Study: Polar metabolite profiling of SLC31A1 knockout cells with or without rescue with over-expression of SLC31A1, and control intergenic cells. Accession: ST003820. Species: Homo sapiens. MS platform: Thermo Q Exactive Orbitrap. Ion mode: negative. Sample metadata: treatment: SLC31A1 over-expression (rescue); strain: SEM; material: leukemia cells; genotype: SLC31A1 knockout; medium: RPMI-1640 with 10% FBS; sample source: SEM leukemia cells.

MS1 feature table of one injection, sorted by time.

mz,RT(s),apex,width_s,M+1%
121.041,68,7.4e5,7,-
173.047,68,7.1e5,7,-
146.072,68,7.1e5,7,-
228.089,68,7.0e5,3,-
179.057,68,6.9e5,7,-
183.068,68,6.7e5,7,-
119.025,68,6.7e5,7,-
135.068,68,6.5e5,7,-
185.083,68,6.5e5,7,-
166.062,68,6.1e5,7,-
237.089,68,5.8e5,3,-
196.063,68,5.5e5,7,-
255.100,68,5.4e5,3,-
138.067,68,5.4e5,7,-
133.041,68,5.4e5,7,-
205.073,68,5.1e5,7,-
194.940,68,5.1e5,7,-
125.036,68,5.1e5,7,-
178.062,68,5.1e5,7,-
174.067,68,4.9e5,7,-
243.100,68,4.9e5,3,-
152.047,68,4.9e5,7,-
146.036,68,4.9e5,7,-
241.085,68,4.8e5,4,-
110.036,68,4.8e5,17,-
200.058,68,4.7e5,7,-
108.057,68,4.7e5,7,-
203.094,68,4.6e5,7,-
97.041,68,4.5e5,11,-
116.026,68,4.5e5,7,-
239.105,68,4.4e5,3,-
191.058,68,4.4e5,7,-
164.047,68,4.3e5,7,-
230.105,68,4.3e5,3,-
224.094,68,4.1e5,4,-
199.063,68,4.1e5,7,-
135.057,68,4.1e5,7,-
161.083,68,4.1e5,7,-
90.010,68,4.0e5,7,-
169.052,68,4.0e5,7,-
226.074,68,3.9e5,3,-
164.083,68,3.9e5,7,-
242.105,68,3.8e5,3,-
134.072,68,3.7e5,7,-
229.084,68,3.7e5,4,-
267.100,68,3.6e5,4,-
120.020,68,3.6e5,7,-
223.074,68,3.5e5,3,-
162.079,68,3.5e5,7,-
251.105,68,3.4e5,3,-
156.057,68,3.3e5,7,-
240.089,68,3.3e5,3,-
113.036,68,3.3e5,7,-
159.031,68,3.2e5,7,-
173.958,68,3.1e5,14,-
171.068,81,3.7e6,7,-
121.052,81,3.4e6,7,-
148.052,81,2.7e6,7,-
163.063,81,2.6e6,7,-
157.052,81,2.4e6,7,-
232.925,81,2.3e6,3,-
131.036,81,2.2e6,7,-
159.068,81,2.1e6,7,-
130.041,81,1.9e6,7,-
133.052,81,1.8e6,7,-
175.063,81,1.7e6,7,-
118.041,81,1.6e6,7,-
136.052,81,1.6e6,7,-
134.036,81,1.6e6,7,-
147.068,81,1.5e6,7,-
122.036,81,1.5e6,7,-
186.079,81,1.4e6,7,-
198.079,81,1.4e6,7,-
120.057,81,1.3e6,7,-
202.074,81,1.2e6,7,-
177.078,81,1.2e6,7,-
154.947,81,1.1e6,7,-
189.078,81,1.1e6,7,-
162.067,81,1.1e6,7,-
150.067,81,1.1e6,7,-
172.063,81,9.8e5,7,-
173.083,81,9.7e5,7,-
210.079,81,9.5e5,7,-
216.089,81,9.2e5,7,-
187.063,81,9.2e5,7,-
200.094,81,9.0e5,7,-
108.020,81,9.0e5,7,-
225.090,81,8.4e5,3,-
214.074,81,8.4e5,7,-
144.057,81,8.3e5,7,-
185.083,81,8.2e5,7,-
105.046,81,8.1e5,7,-
201.078,81,8.0e5,7,-
161.047,81,8.0e5,7,-
160.052,81,7.9e5,7,-
146.072,81,7.8e5,7,-
184.063,81,7.6e5,5,-
212.094,81,7.4e5,7,-
292.892,81,7.2e5,3,-
149.047,81,7.0e5,7,-
228.089,81,6.9e5,3,-
370.869,81,6.5e5,5,-
196.063,81,6.2e5,7,-
135.068,81,6.2e5,5,-
121.041,81,6.2e5,7,-
194.940,81,6.1e5,7,-
119.025,81,6.0e5,7,-
173.047,81,5.9e5,7,-
237.090,81,5.5e5,3,-
191.094,81,5.4e5,7,-
255.100,81,5.4e5,3,-
138.067,81,5.3e5,7,-
174.067,81,5.2e5,7,-
213.090,81,4.9e5,5,-
158.047,81,4.9e5,7,-
146.036,81,4.8e5,7,-
203.094,81,4.8e5,7,-
241.085,81,4.8e5,3,-
108.057,81,4.7e5,7,-
116.025,81,4.6e5,7,-
243.100,81,4.6e5,3,-
310.902,81,4.6e5,4,-
179.057,81,4.6e5,7,-
133.041,81,4.5e5,7,-
230.105,81,4.5e5,3,-
135.056,81,4.5e5,7,-
166.062,81,4.4e5,7,-
251.105,81,4.4e5,3,-
242.105,81,4.3e5,3,-
188.058,81,4.2e5,7,-
173.957,81,4.2e5,7,-
223.074,81,4.2e5,3,-
156.057,81,4.1e5,7,-
239.105,81,4.1e5,3,-
174.078,81,4.1e5,7,-
164.047,81,4.1e5,7,-
200.058,81,4.1e5,7,-
229.084,81,4.0e5,3,-
224.094,81,4.0e5,4,-
204.089,81,4.0e5,7,-
161.083,81,3.9e5,7,-
205.073,81,3.9e5,5,-
162.079,81,3.9e5,7,-
169.052,81,3.9e5,5,-
178.062,81,3.8e5,7,-
267.100,81,3.8e5,3,-
90.010,81,3.7e5,5,-
193.073,81,3.6e5,7,-
164.083,81,3.6e5,7,-
240.089,81,3.6e5,3,-
253.085,81,3.5e5,3,-
191.058,81,3.4e5,7,-
257.116,81,3.4e5,3,-
226.074,81,3.4e5,3,-
134.072,81,3.3e5,7,-
282.111,81,3.2e5,4,-
252.101,81,3.2e5,3,-
215.094,81,3.2e5,5,-
217.073,81,3.2e5,5,-
125.036,81,3.2e5,7,-
239.140,92,3.2e5,12,-
865.504,95,3.4e6,10,57
819.519,95,1.7e6,11,43
132.057,95,1.3e6,8,-
909.551,95,9.7e5,14,56
821.533,95,6.6e5,11,42
145.052,95,6.3e5,5,-
130.041,95,6.2e5,10,-
157.052,95,5.9e5,6,-
773.535,95,5.1e5,10,-
186.079,95,3.7e5,6,-
189.078,95,3.7e5,6,-
907.534,95,3.3e5,11,-
489.279,97,6.9e5,11,-
649.127,97,4.8e5,8,-
463.265,97,4.0e5,8,-
747.520,97,3.3e6,14,63
834.531,97,3.1e6,14,80
836.544,97,2.7e6,19,49
884.538,97,2.0e6,16,-
810.531,97,9.5e5,13,58
477.290,97,8.1e5,8,31
857.519,97,7.1e5,13,52
945.354,97,6.9e5,10,68
123.902,97,5.7e5,59,-
98.398,97,4.8e5,10,-
325.159,97,4.0e5,3,-
98.396,97,3.8e5,10,-
464.248,97,3.4e5,6,-
760.514,99,1.9e6,17,38
861.551,99,1.9e6,18,-
786.531,99,1.8e6,18,-
775.551,99,1.7e6,14,48
764.524,99,1.5e6,14,-
473.283,99,1.4e6,10,27
911.565,99,1.1e6,14,56
866.556,99,9.2e5,13,-
698.559,99,8.7e5,17,-
774.542,99,8.4e5,16,-
699.498,99,8.2e5,27,-
892.571,99,8.1e5,13,-
791.549,99,6.4e5,11,-
465.305,99,5.1e5,11,-
833.520,99,5.1e5,10,-
843.560,99,4.5e5,8,-
896.599,99,4.4e5,10,-
462.258,99,3.7e5,6,-
339.191,99,3.7e5,6,-
325.211,99,3.4e5,6,-
674.486,99,3.3e5,13,27
795.559,99,3.2e5,10,-
367.232,100,1.3e6,8,-
381.247,100,1.1e6,11,-
883.535,100,3.5e6,14,-
536.506,100,2.4e6,10,38
818.557,100,2.4e6,13,54
863.566,100,2.4e6,16,61
325.169,100,1.8e6,6,-
750.546,100,1.7e6,36,-
722.515,100,1.6e6,13,42
868.570,100,1.6e6,16,64
812.546,100,1.5e6,13,-
353.216,100,1.4e6,13,-
311.188,100,1.3e6,13,-
844.571,100,1.3e6,14,-
312.291,100,1.1e6,13,18
749.531,100,1.0e6,14,-
165.041,100,9.8e5,10,-
746.514,100,9.0e5,13,-
395.263,100,8.7e5,10,23
838.559,100,6.7e5,11,-
313.079,100,6.4e5,19,-
394.271,100,4.8e5,14,-
738.510,100,4.4e5,11,-
832.572,100,4.1e5,8,-
840.539,100,4.0e5,8,-
671.468,100,3.3e5,11,59
312.154,100,3.1e5,4,-
792.540,102,3.8e6,25,49
888.569,102,2.5e6,14,41
849.606,102,1.5e6,14,-
870.587,102,1.4e6,32,59
894.587,102,1.3e6,14,-
673.483,102,1.1e6,30,-
297.140,102,9.7e5,6,-
311.145,102,8.1e5,5,-
700.437,102,8.0e5,8,-
351.161,102,5.0e5,9,-
311.022,102,4.3e5,9,-
556.305,102,3.6e5,3,-
87.619,102,3.4e5,11,-
686.422,103,1.2e6,9,49
766.541,103,3.2e6,32,46
183.012,103,2.8e6,14,-
281.249,103,2.3e6,19,-
554.290,103,1.1e6,23,-
672.407,103,9.2e5,11,-
485.992,103,8.5e5,18,-
284.141,103,8.4e5,9,-
339.164,103,8.0e5,13,-
553.277,103,7.4e5,6,-
321.153,103,6.8e5,11,-
845.575,103,6.6e5,11,-
270.252,103,6.2e5,5,-
77.794,103,6.1e5,9,-
284.260,103,5.0e5,10,-
399.255,105,3.7e5,9,-
323.169,105,3.3e6,14,36
738.174,105,1.9e6,11,-
228.023,105,1.4e6,5,-
154.995,105,1.3e6,11,-
530.290,105,9.4e5,9,-
337.185,105,9.4e5,19,-
269.122,105,8.9e5,6,-
267.233,105,7.0e5,6,-
610.336,105,5.7e5,5,-
249.153,106,2.5e6,8,-
506.289,106,1.5e6,10,-
763.562,107,2.9e6,32,52
763.205,107,2.2e6,13,52
552.274,107,2.1e6,17,-
379.040,107,1.9e6,8,-
878.972,107,1.5e6,11,-
265.148,107,1.4e6,12,-
794.555,107,1.4e6,13,-
341.180,107,1.3e6,14,-
382.015,107,1.3e6,6,-
311.134,107,1.2e6,8,-
307.138,107,1.2e6,8,-
325.148,107,1.2e6,11,-
233.155,107,1.1e6,5,-
253.218,107,1.1e6,5,-
378.967,107,1.0e6,14,-
616.472,107,8.5e5,27,-
80.131,107,8.3e5,8,-
697.358,107,6.2e5,11,-
282.252,107,5.7e5,8,-
311.315,107,4.7e5,8,-
391.025,108,2.4e6,11,39
366.981,108,1.9e6,10,-
248.080,108,8.0e5,5,-
373.992,108,6.8e5,13,-
297.171,108,6.8e5,16,-
673.158,108,3.3e5,9,-
269.249,108,3.4e6,14,-
94.114,108,3.2e6,11,-
224.002,108,2.7e6,12,-
260.992,108,2.7e6,14,16
327.164,108,2.6e6,8,-
185.969,108,2.6e6,25,-
227.202,108,2.6e6,13,-
798.249,108,2.5e6,13,60
305.019,108,2.3e6,11,-
94.113,108,2.1e6,11,-
123.999,108,2.1e6,27,-
259.984,108,2.0e6,13,-
280.952,108,1.9e6,6,-
168.966,108,1.9e6,13,-
410.979,108,1.8e6,8,-
257.990,108,1.7e6,11,-
94.753,108,1.6e6,13,-
341.061,108,1.6e6,11,-
363.978,108,1.6e6,9,-
290.991,108,1.5e6,7,-
281.122,108,1.4e6,6,-
94.226,108,1.4e6,9,-
334.002,108,1.3e6,11,-
81.689,108,1.3e6,9,-
743.544,108,1.3e6,27,-
337.013,108,1.0e6,13,-
393.769,108,9.5e5,21,-
122.991,108,8.8e5,16,-
436.961,108,8.7e5,11,-
745.559,108,8.6e5,6,-
150.014,108,8.4e5,11,-
664.421,108,7.8e5,8,-
94.224,108,7.7e5,13,-
81.687,108,7.6e5,9,-
227.997,108,6.9e5,9,-
422.758,108,6.3e5,9,-
229.986,108,5.6e5,8,-
376.124,108,5.2e5,9,-
241.217,109,2.9e6,10,-
456.964,109,2.0e6,8,-
300.152,109,1.8e6,12,-
382.998,109,1.6e6,11,-
388.061,109,1.4e6,10,-
239.129,109,8.5e5,11,-
289.024,109,7.3e5,13,-
212.002,110,3.3e6,14,-
239.060,110,2.6e6,10,-
226.006,110,2.4e6,7,-
815.029,110,2.0e6,8,67
154.996,110,2.0e6,11,-
426.988,110,1.5e6,5,-
105.751,110,1.3e6,13,-
293.122,110,9.8e5,12,-
108.004,110,9.6e5,8,-
324.091,110,9.3e5,5,-
707.142,110,9.2e5,13,-
423.228,110,8.2e5,9,-
275.013,110,7.6e5,3,-
305.975,110,7.1e5,9,-
333.035,110,6.7e5,8,-
91.740,110,6.5e5,8,-
271.228,110,5.3e5,8,-
693.128,110,5.2e5,8,-
275.980,111,3.1e6,11,-
482.254,111,9.0e5,13,-
350.017,111,3.1e6,12,-
228.022,111,2.5e6,12,-
455.971,111,2.3e6,14,-
832.985,111,1.8e6,9,-
383.009,111,1.8e6,13,-
151.981,111,1.3e6,13,-
314.951,111,1.0e6,22,-
349.030,111,9.8e5,9,-
844.571,111,9.3e5,14,-
416.948,111,9.3e5,16,-
378.810,111,8.8e5,10,-
313.149,111,8.3e5,12,-
321.001,111,5.5e5,7,-
277.181,111,4.9e5,9,-
531.294,111,4.5e5,8,-
698.007,112,8.6e5,5,-
646.986,112,5.0e5,6,-
269.212,112,4.4e5,8,-
309.171,113,2.7e6,9,-
365.989,113,2.5e6,13,-
216.124,113,2.2e6,14,-
506.979,113,2.0e6,14,-
352.981,113,2.0e6,13,-
338.107,113,1.4e6,13,26
822.580,113,1.2e6,35,-
223.028,113,1.1e6,9,-
195.139,113,1.1e6,9,-
522.922,113,1.0e6,19,-
480.310,113,9.9e5,16,-
318.998,113,9.3e5,8,-
409.985,113,8.9e5,14,-
